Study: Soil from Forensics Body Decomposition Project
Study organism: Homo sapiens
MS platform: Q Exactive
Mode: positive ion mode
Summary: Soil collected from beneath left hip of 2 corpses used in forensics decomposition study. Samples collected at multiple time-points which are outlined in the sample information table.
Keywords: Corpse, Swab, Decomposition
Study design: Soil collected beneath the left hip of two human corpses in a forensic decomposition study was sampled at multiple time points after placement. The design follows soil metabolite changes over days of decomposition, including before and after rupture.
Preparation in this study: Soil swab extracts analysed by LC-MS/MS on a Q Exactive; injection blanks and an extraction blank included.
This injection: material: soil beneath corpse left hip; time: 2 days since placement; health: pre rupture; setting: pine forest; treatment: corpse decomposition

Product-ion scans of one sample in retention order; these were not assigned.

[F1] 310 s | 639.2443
>20%: 81.070 93.070 95.086 105.070 107.086 109.102 119.086 121.101 133.101 135.117 145.101 147.117 149.134 159.117 161.133 171.117 173.133 315.196 491.205 519.202 537.211 579.225

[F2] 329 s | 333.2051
>20%: 81.070 95.086 107.086 109.101 121.101 133.101 145.101 147.117 159.119 173.132 199.148 241.195 251.179 269.190 270.193 271.205 272.214 287.200 288.203 315.195 316.198 318.143

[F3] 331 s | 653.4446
>20%: 81.070 95.086 107.086 109.101 121.101 133.101 135.117 145.101 147.117 149.132 161.132 171.014 173.132 253.195 271.205 299.200 301.221 315.195 317.210 339.193 353.172 653.450

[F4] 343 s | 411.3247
>20%: 81.070 83.086 93.070 95.086 97.102 107.086 109.101 119.086 121.101 123.117 133.101 135.117 145.101 147.117 149.132 157.101 159.117 161.132 199.148 283.241 393.314 411.323

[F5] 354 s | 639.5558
>20%: 171.014 | 5-20%: 95.086 109.103 153.005 155.019 172.016 407.300 639.555 | <5%: 81.071 83.086 97.102 107.086 119.086 121.101 133.101 135.117 145.103 147.119 149.133 159.117 173.135 408.302

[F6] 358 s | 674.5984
>20%: 171.014 407.300 639.556 | 5-20%: 95.087 153.005 155.019 172.016 408.302 640.558 | <5%: 81.070 83.086 93.070 97.103 107.086 109.101 121.103 173.013 405.285 641.559

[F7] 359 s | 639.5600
>20%: 171.014 | 5-20%: 153.003 155.019 172.013 407.300 408.303 639.556 | <5%: 81.070 83.086 95.086 97.102 109.101 173.011

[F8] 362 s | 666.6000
>20%: 155.019 171.014 | 5-20%: 153.003 172.016 391.305 392.308 643.587 644.590 | <5%: 95.086 109.101 133.101 173.013 253.195 301.216 407.299

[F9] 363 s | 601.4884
>20%: 213.006 214.986 229.001 232.996 247.012 601.486 | 5-20%: 197.011 198.991 215.985 230.001 230.980 248.012 248.990 267.089 281.105 283.083 297.100 301.216 | <5%: 95.086 173.132 230.999 447.345

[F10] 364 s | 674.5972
>20%: 171.014 407.300 639.555 | 5-20%: 153.005 155.019 172.017 408.302 640.559 | <5%: 83.086 95.086 97.102 136.063 173.013 405.283 641.557

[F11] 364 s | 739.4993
>20%: 214.986 229.001 433.298 434.300 | 5-20%: 147.120 171.014 197.011 198.991 213.006 230.001 232.996 239.113 247.012 254.963 267.090 281.105 283.089 297.100 299.085 307.212 435.298 447.348

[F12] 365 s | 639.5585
>20%: 171.014 | 5-20%: 153.003 155.019 172.013 407.300 408.302 639.555 | <5%: 83.086 173.011 389.289

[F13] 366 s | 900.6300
>20%: 229.001 433.297 434.300 | 5-20%: 91.059 135.119 147.120 197.015 213.006 214.985 233.001 240.987 247.012 254.967 267.090 268.982 281.105 307.217 325.083 409.179 435.308 509.305 579.388

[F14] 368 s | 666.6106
>20%: 155.019 171.014 | 5-20%: 153.005 172.016 391.306 392.308 643.587 644.590 | <5%: 173.013 407.300

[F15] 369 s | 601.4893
>20%: 213.006 214.986 229.001 232.996 247.012 601.486 | 5-20%: 197.012 198.991 214.006 215.986 230.001 230.980 248.012 248.991 267.089 281.105 283.083 297.100 | <5%: 173.132 230.999 299.079 447.346

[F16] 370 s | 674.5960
>20%: 171.014 407.300 639.555 | 5-20%: 153.003 155.021 172.016 226.900 408.303 640.558 | <5%: 83.086 95.086 97.103 173.013 405.285 641.558

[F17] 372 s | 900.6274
>20%: 147.120 229.001 433.298 434.299 | 5-20%: 91.058 213.010 214.989 230.005 233.000 240.983 247.013 254.963 255.000 267.091 281.105 283.089 325.077 339.099 409.172 447.355 509.306 579.372

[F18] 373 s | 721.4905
>20%: 91.058 105.073 147.120 217.198 | 5-20%: 75.027 77.042 79.022 83.086 93.037 119.089 129.110 133.104 148.123 161.135 165.130 231.214 | <5%: 89.060 95.017 115.095 133.088 218.204 447.355

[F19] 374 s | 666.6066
>20%: 155.019 171.014 391.305 | 5-20%: 153.003 172.016 392.308 643.587 644.589 | <5%: 407.301 645.587

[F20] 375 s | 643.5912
>20%: 81.071 89.061 95.087 107.087 109.103 121.103 135.119 171.017 173.014 213.009 214.986 229.005 343.225 602.488 603.487 | 5-20%: 93.071 155.021 205.198 230.005 247.017 601.498 643.597

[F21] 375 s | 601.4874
>20%: 213.006 214.986 229.001 232.996 247.012 601.486 | 5-20%: 197.012 198.991 214.006 215.986 230.001 230.980 248.990 255.210 267.089 281.105 283.084 297.100 301.216 | <5%: 107.086 230.999 447.344

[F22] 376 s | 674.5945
>20%: 171.014 407.300 639.556 | 5-20%: 153.003 155.019 172.016 408.303 640.558 | <5%: 83.086 97.103 173.013 405.285 641.560

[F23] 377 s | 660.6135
>20%: 171.014 643.587 644.590 | 5-20%: 153.003 155.019 172.016 391.305 392.309 | <5%: 95.087 109.103 173.013 407.307 447.354 645.588

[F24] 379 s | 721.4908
>20%: 91.058 105.073 133.104 147.120 217.198 | 5-20%: 75.027 77.042 79.022 83.086 93.037 115.095 119.089 129.109 148.124 161.137 165.133 231.214 447.349 | <5%: 95.017 151.116 171.016 254.967

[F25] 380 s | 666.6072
>20%: 155.019 171.014 | 5-20%: 153.003 172.016 391.306 392.308 643.587 644.590 | <5%: 173.014 407.301

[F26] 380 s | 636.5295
>20%: 171.014 213.006 214.986 229.001 247.012 601.486 602.489 603.487 | 5-20%: 81.071 95.087 109.103 147.120 197.015 198.994 215.989 230.002 231.002 232.996 267.094 281.110 283.089 447.356

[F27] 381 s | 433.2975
>20%: 98.985 229.001 | 5-20%: 198.991 213.007 214.985 232.996 247.012 433.298 | <5%: 95.087 197.012 230.005 267.090 281.110 283.090

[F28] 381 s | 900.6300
>20%: 147.120 229.001 433.298 434.301 | 5-20%: 91.058 213.007 214.986 232.997 247.012 254.962 254.999 267.089 268.983 281.106 283.084 307.217 325.077 339.092 409.178 509.296 577.406 579.375

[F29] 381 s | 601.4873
>20%: 213.006 214.985 229.001 232.996 247.012 601.486 | 5-20%: 197.011 198.991 214.006 215.985 230.001 230.980 248.012 248.990 267.089 281.105 283.082 297.100 299.078 | <5%: 230.999 233.996 447.346

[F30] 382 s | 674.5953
>20%: 171.014 407.300 639.555 640.558 | 5-20%: 153.005 155.019 172.016 408.303 641.558 | <5%: 83.086 97.102 173.014 327.271 405.284

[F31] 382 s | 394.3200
>20%: 85.103 89.061 133.086 195.126 349.294 | 5-20%: 81.071 83.087 95.087 97.103 107.087 109.103 111.118 121.067 125.134 133.102 145.103 159.120 349.241 350.307 354.376 | <5%: 123.118 223.120

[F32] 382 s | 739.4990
>20%: 213.006 214.985 229.001 247.012 433.298 434.300 | 5-20%: 147.120 171.014 197.011 230.001 230.980 232.996 239.112 248.990 254.962 267.089 281.105 283.083 297.099 307.211 325.077 435.297

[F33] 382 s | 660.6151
>20%: 155.019 171.014 391.305 643.587 644.590 | 5-20%: 153.003 172.016 392.308 407.299 645.588 | <5%: 173.014 389.297 447.345

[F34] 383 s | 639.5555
>20%: 171.014 | 5-20%: 153.003 155.019 172.013 407.300 408.303 639.556 | <5%: 97.101 173.011 389.289 405.284

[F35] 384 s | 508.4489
>20%: 75.100 98.985 | 5-20%: 81.071 83.087 89.061 95.087 97.102 109.103 121.103 123.118 133.087 149.133 329.072 381.336 447.355 469.335 | <5%: 100.113 119.086 137.134 301.075 463.406 491.140

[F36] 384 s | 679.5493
>20%: 679.548 | 5-20%: 495.265 | <5%: 81.071 83.087 107.087 109.102 121.102 147.118 151.115 173.012 327.078 327.819 383.148 439.202 440.213 496.277 551.328 607.391 608.403 663.467 664.468

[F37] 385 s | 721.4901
>20%: 91.058 105.073 133.104 147.120 217.198 | 5-20%: 75.027 77.042 79.022 83.086 93.037 119.089 129.109 148.122 161.136 165.130 231.213 | <5%: 87.064 95.017 95.087 218.203 254.967 447.355

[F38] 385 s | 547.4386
>20%: 209.048 547.445 | 5-20%: 83.087 89.061 95.087 109.103 123.118 133.087 151.098 210.052 293.147 461.339 | <5%: 85.102 97.102 149.133 211.048

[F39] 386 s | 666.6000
>20%: 155.019 171.014 | 5-20%: 153.005 172.016 391.306 392.308 643.587 644.590 | <5%: 173.014 407.301

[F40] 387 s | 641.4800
>20%: 171.014 172.016 173.013 229.001 601.486 641.476 | 5-20%: 153.003 155.019 213.007 214.986 247.012 389.291 390.292 407.300 408.301 409.301 602.486 | <5%: 83.087 156.021 233.000 391.310 447.354

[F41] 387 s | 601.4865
>20%: 213.006 214.986 229.001 232.996 247.012 601.486 | 5-20%: 197.012 198.991 215.986 230.001 230.980 248.012 248.990 267.089 281.105 283.083 297.100 | <5%: 214.006 230.999 233.996 299.078 447.346

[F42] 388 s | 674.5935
>20%: 171.014 407.300 639.556 | 5-20%: 153.005 155.019 172.017 405.285 408.302 640.558 | <5%: 173.013 389.297 641.557

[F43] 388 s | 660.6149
>20%: 171.014 643.587 | 5-20%: 153.003 155.019 172.017 391.306 392.308 644.590 645.590 | <5%: 173.013 407.300

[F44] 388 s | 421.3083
>20%: 421.309 | 5-20%: 309.185 365.247 366.252 | <5%: 81.071 87.045 89.061 95.087 97.102 109.103 121.102 123.119 127.113 149.025 171.138 253.124 359.216 377.228

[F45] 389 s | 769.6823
>20%: 213.006 214.986 229.001 247.012 769.685 | 5-20%: 197.011 198.991 215.989 230.002 230.981 232.996 248.995 281.110 433.305 | <5%: 81.071 95.087 214.010 231.000 231.020 248.017

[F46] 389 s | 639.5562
>20%: 171.014 | 5-20%: 153.003 155.019 172.013 407.300 639.556 | <5%: 83.086 173.011 389.289 408.303

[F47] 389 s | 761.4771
>20%: 761.480 | 5-20%: 91.058 167.056 299.061 300.062 301.064 | <5%: 81.071 95.087 100.114 109.102 169.053 225.046 227.025 227.043 239.097 255.003 268.980 302.063 323.245 360.035 361.033 461.338

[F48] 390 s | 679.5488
>20%: 679.548 | <5%: 171.016 383.147 439.205 495.265 551.328 607.390 663.469

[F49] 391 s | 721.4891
>20%: 91.058 93.037 105.073 133.104 147.120 217.198 | 5-20%: 75.027 77.042 79.022 83.087 87.064 119.090 129.111 148.123 161.135 165.131 231.214 721.495 | <5%: 95.017 218.204 254.966 447.355

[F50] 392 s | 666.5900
>20%: 155.019 171.014 | 5-20%: 153.003 172.016 391.306 392.308 643.588 644.590 | <5%: 173.014 407.301

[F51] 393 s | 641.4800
>20%: 171.014 172.016 173.013 229.001 601.486 641.477 | 5-20%: 153.003 155.019 197.014 213.010 214.986 233.000 247.016 389.290 407.303 408.302 409.309 602.491 | <5%: 97.103 157.017 207.089 447.355

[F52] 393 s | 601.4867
>20%: 213.006 214.986 229.001 232.996 247.012 601.486 | 5-20%: 197.011 198.991 214.007 215.985 230.001 230.979 248.012 248.990 267.089 281.105 283.083 297.100 | <5%: 230.999 231.018 233.997 299.080

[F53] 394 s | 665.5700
>20%: 155.019 171.014 391.305 | 5-20%: 153.003 172.016 407.301 643.587 | <5%: 392.307 644.588

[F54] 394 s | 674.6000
>20%: 171.014 407.300 639.555 640.558 | 5-20%: 153.005 155.019 172.017 200.237 405.286 408.303 | <5%: 83.086 97.101 170.994 173.013 641.557

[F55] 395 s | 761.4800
>20%: 761.482 | <5%: 81.071 91.059 95.087 100.114 109.103 147.043 167.058 171.016 227.043 239.098 240.097 255.002 272.831 299.067 300.068 301.064 302.063 305.776

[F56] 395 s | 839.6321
>20%: 839.639 | <5%: 147.119 381.281 490.808 607.385 629.166 825.742

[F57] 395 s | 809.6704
>20%: 809.667 | <5%: 81.071 109.102 173.069 200.240 213.009 214.987 229.005 232.998 247.015 254.966 268.983 269.017 398.032 532.454 769.691

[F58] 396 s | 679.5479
>20%: 679.548 | <5%: 439.211 495.267 551.338 607.402 663.468

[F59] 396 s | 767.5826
>20%: 767.581 | 5-20%: 214.989 229.001 | <5%: 75.931 207.035 213.010 233.000 247.015 436.298

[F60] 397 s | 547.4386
>20%: 209.048 547.441 | 5-20%: 89.061 91.059 95.087 130.161 200.240 201.243 210.052 211.048 293.147 461.336 | <5%: 159.083 391.215 447.351

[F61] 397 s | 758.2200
>20%: 91.058 167.055 225.043 239.094 299.061 300.062 359.028 | 5-20%: 149.047 221.088 229.005 281.051 285.010 344.976 355.070 360.036 415.037 429.090 433.296 434.298 435.306 447.356 503.118

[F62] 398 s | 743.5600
>20%: 743.560 | 5-20%: 270.320 435.305 | <5%: 89.061 95.087 109.103 167.191 171.015 193.122 225.045 227.023 229.003 231.002 254.965 436.307 440.357 619.227 726.571

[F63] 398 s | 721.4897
>20%: 91.058 105.073 147.120 217.198 | 5-20%: 75.027 77.042 79.022 83.086 93.037 119.089 129.111 133.104 148.125 161.136 165.131 231.214 | <5%: 218.203 447.353
